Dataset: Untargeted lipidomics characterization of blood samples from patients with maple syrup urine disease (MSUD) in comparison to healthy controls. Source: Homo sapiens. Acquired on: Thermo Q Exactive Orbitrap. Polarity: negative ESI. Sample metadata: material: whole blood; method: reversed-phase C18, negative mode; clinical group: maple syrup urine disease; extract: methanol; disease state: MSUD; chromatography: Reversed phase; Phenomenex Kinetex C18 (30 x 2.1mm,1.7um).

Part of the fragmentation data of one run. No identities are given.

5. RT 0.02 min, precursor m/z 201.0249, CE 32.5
Product m/z;Abund
59.012;999
201.025;210
157.034;97
159.014;45

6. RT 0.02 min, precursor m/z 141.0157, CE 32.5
Product m/z;Abund
59.012;999

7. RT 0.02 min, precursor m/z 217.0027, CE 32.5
Product m/z;Abund
59.012;999
174.991;487
217.003;294
132.055;46
108.979;42
148.070;40
204.851;37

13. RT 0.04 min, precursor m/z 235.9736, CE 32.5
Product m/z;Abund
59.012;999
191.983;57
91.029;40
235.975;37

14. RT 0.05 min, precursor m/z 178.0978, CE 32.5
Product m/z;Abund
178.098;999
120.055;566
92.024;70
83.024;64
65.013;50
106.039;45
119.048;41
91.029;36
151.197;34
52.021;28

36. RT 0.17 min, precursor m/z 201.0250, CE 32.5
Product m/z;Abund
59.012;999
201.025;210
157.035;100
159.014;33

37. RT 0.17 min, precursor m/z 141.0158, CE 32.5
Product m/z;Abund
59.012;999

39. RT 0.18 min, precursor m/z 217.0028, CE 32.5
Product m/z;Abund
59.012;999
174.992;501
217.002;308
199.850;91
116.927;44
204.036;33

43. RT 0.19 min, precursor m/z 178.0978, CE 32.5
Product m/z;Abund
178.098;999
120.055;440
106.039;88
65.013;69
83.023;58
92.024;47
105.032;41
171.980;31

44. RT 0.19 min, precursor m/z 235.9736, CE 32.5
Product m/z;Abund
116.034;999
91.029;458
192.958;382
59.012;291

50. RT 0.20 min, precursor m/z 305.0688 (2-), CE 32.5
Product m/z;Abund
143.045;999
128.034;808
272.089;397
179.045;270
74.023;259
210.088;253
160.006;204
254.078;187
253.047;163
99.055;147
225.051;133
146.045;106
165.066;92
175.017;85
153.066;84
105.995;81
86.023;77
169.061;74
197.056;72
97.039;71
127.050;63
166.097;60
58.028;59
145.061;55
100.003;55
125.034;51
129.037;49
209.055;47

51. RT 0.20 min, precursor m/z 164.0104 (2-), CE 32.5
Product m/z;Abund
164.010;999
200.958;162
228.990;108
174.979;103
254.993;99
147.044;98
160.976;46
244.001;42
185.971;38
72.007;32
216.989;32
212.959;31
269.009;29
186.978;28
228.042;26
169.976;25
284.032;24
189.979;24
141.981;21
203.011;20
229.014;19
186.992;18
106.040;17
256.000;16
105.957;15
147.968;15
239.035;13
211.003;13

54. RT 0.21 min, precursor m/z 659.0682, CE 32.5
Product m/z;Abund
659.068;999
352.012;454
351.011;448
285.040;382
92.926;231
488.516;160
132.148;154
401.018;150
161.106;134
214.846;130
221.171;130
276.339;127
299.921;121

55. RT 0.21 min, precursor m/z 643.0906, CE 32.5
Product m/z;Abund
313.053;999
643.091;825
269.063;449
267.047;405
295.042;220
351.010;168
241.068;128
336.037;105
509.105;86
329.030;79
625.078;75
335.035;70
285.061;68
410.012;66
227.052;63
495.090;54
311.022;50
369.010;46
92.926;42
539.080;41
255.049;40
172.008;37
577.431;37
140.139;36

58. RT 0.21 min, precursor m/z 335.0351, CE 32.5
Product m/z;Abund
335.035;999
289.029;416
227.052;359
209.041;178
254.013;175
188.041;149
309.056;148
140.019;123
172.009;83
169.993;77
198.025;60
182.030;55
158.030;39
281.025;37
200.041;33
226.019;28
103.002;25
186.025;23
112.987;23
243.032;23
181.010;22
75.007;22
251.997;22
221.003;20
215.052;20
291.045;19
115.020;19
146.029;19

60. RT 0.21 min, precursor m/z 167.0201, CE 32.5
Product m/z;Abund
167.020;999
124.014;498
96.019;70
92.926;38
69.008;26
97.003;15

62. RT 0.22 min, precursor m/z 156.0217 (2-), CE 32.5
Product m/z;Abund
156.022;999
184.981;264
159.001;167
228.023;124
212.065;96
213.036;82
213.013;71
196.981;67
239.016;63
223.058;52
202.044;45
256.055;44
59.012;42
89.979;41
253.031;41
185.982;40
131.991;40
268.054;39
144.998;37
201.012;31
74.023;28
174.025;28
159.985;26
171.001;24
160.002;24
174.001;23
140.990;22
96.959;20

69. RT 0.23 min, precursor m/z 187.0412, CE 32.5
Product m/z;Abund
187.041;999
115.019;396
107.049;258
89.023;107
129.054;95
79.956;76
110.898;25
71.012;24
80.964;21
74.960;16

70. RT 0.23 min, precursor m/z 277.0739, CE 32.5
Product m/z;Abund
277.074;999
187.041;636
157.030;523
115.019;276
217.052;203
89.023;165
71.012;78
96.968;67
113.023;57
96.920;41
59.012;39
149.044;24
101.023;23
85.009;22
124.006;21
92.926;20

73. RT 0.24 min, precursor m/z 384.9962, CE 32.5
Product m/z;Abund
78.957;999
135.030;500
267.074;327
384.998;244
92.927;135
94.923;118
211.000;87
192.989;57
146.981;47
108.901;39

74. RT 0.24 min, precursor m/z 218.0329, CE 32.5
Product m/z;Abund
88.039;999
146.081;525
89.023;205
106.041;156
71.012;111
90.026;108
139.094;91

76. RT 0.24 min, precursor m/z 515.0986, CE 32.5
Product m/z;Abund
335.035;999
92.927;433
94.923;419
351.011;271
366.984;209
78.957;115
116.971;111
227.052;108
417.035;95
146.982;91
326.158;90
89.023;90
289.026;87
108.900;86
309.056;80
56.012;73

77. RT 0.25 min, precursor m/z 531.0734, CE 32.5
Product m/z;Abund
351.010;999
335.035;291
94.923;281
92.926;179
89.023;124
227.052;108
433.016;104
171.027;99
230.828;53
130.086;49
188.042;42
124.006;40
266.285;39
138.131;38
172.921;38

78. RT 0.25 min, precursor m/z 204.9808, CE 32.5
Product m/z;Abund
145.061;999
129.054;679
131.089;635
131.045;584
113.034;260
125.023;233
89.042;164
131.070;159
204.981;152
127.050;135
92.926;117
114.018;111
131.081;105
71.012;103
113.023;97
115.019;81
59.012;52
59.900;49
60.018;45

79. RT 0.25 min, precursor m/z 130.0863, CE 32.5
Product m/z;Abund
130.086;999
88.039;46

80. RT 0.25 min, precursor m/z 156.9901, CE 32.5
Product m/z;Abund
59.012;999

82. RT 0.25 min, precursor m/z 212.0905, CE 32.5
Product m/z;Abund
130.086;999
88.039;73

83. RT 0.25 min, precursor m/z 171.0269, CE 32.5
Product m/z;Abund
89.023;999
96.968;45

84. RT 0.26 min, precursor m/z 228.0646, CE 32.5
Product m/z;Abund
130.086;999
88.039;82

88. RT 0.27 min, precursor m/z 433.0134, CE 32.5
Product m/z;Abund
351.011;999
335.033;920
89.023;738
171.026;404
289.031;260
227.053;166
305.006;149
399.896;121
420.483;120
340.012;114
90.079;109
59.012;89

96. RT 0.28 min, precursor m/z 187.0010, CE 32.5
Product m/z;Abund
89.023;999
107.049;856
79.956;248
80.964;63

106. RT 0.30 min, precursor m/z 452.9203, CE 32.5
Product m/z;Abund
59.012;999
156.990;615
158.987;179
116.971;31
118.968;30

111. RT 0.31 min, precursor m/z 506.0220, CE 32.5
Product m/z;Abund
130.086;999
212.090;559
59.012;315
141.016;298
130.061;172
453.758;169
111.888;159
310.357;134
57.936;102

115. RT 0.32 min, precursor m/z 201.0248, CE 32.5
Product m/z;Abund
59.012;999
201.025;214
157.035;89
118.968;45
103.038;40
159.014;32

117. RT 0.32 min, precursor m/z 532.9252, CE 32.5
Product m/z;Abund
141.016;999
59.012;597
156.990;184

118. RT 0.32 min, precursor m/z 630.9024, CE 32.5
Product m/z;Abund
141.016;999
59.012;502
156.990;286
238.994;71
238.911;52
116.972;44

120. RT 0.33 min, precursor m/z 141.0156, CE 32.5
Product m/z;Abund
59.012;999

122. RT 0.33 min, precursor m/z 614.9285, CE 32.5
Product m/z;Abund
141.016;999
59.012;306
223.020;70
156.990;62

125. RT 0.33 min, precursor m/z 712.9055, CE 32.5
Product m/z;Abund
141.016;999
59.012;272
223.020;97
156.990;89
238.993;47

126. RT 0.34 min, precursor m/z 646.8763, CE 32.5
Product m/z;Abund
156.990;999
59.012;667
254.885;67
116.971;52
254.968;36
211.211;33
436.780;32

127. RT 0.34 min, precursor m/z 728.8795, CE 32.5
Product m/z;Abund
141.016;999
59.012;455
156.990;452
238.994;128
238.911;57
336.889;55
283.985;33
218.278;33

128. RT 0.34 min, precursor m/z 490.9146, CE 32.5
Product m/z;Abund
59.012;999
156.989;664
141.016;637
99.005;82
436.789;65
62.024;41

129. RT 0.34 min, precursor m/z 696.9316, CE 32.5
Product m/z;Abund
141.016;999
59.012;293
223.020;116
156.990;46
545.677;44
55.049;36
193.811;36
157.880;35
184.131;34
97.988;32

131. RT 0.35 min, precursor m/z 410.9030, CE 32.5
Product m/z;Abund
116.971;999
59.012;420
141.015;219
132.945;198
156.990;96
181.845;49
267.888;46
330.136;45
156.119;43

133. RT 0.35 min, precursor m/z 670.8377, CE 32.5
Product m/z;Abund
278.929;999
141.016;883
59.012;664
156.989;366
376.906;281
201.918;272
376.199;187
657.707;185
451.017;179
588.863;179
379.821;173
87.055;155

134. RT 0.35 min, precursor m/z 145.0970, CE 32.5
Product m/z;Abund
145.097;999
127.050;72
128.034;70
118.040;59
109.039;40
59.012;38
99.080;32
101.070;22
84.044;22
74.023;22
53.936;14
62.041;13

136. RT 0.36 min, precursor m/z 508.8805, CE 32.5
Product m/z;Abund
116.971;999
59.012;435
132.945;232
141.016;183
156.989;143
361.822;89
161.190;73

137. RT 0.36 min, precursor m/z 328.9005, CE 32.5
Product m/z;Abund
132.945;999
59.012;784
301.036;657
311.019;561
214.003;492
185.972;276
257.045;165
283.024;158

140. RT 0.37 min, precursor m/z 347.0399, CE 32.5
Product m/z;Abund
78.957;999
96.968;471
347.040;298
135.030;189
211.001;94
150.979;75
257.009;49
235.962;38
209.984;35
254.061;34

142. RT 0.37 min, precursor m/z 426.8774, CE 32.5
Product m/z;Abund
132.945;999
59.012;295
156.990;116
406.023;91
386.464;79
78.957;72
70.971;63
58.990;60

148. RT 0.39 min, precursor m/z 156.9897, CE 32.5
Product m/z;Abund
59.012;999
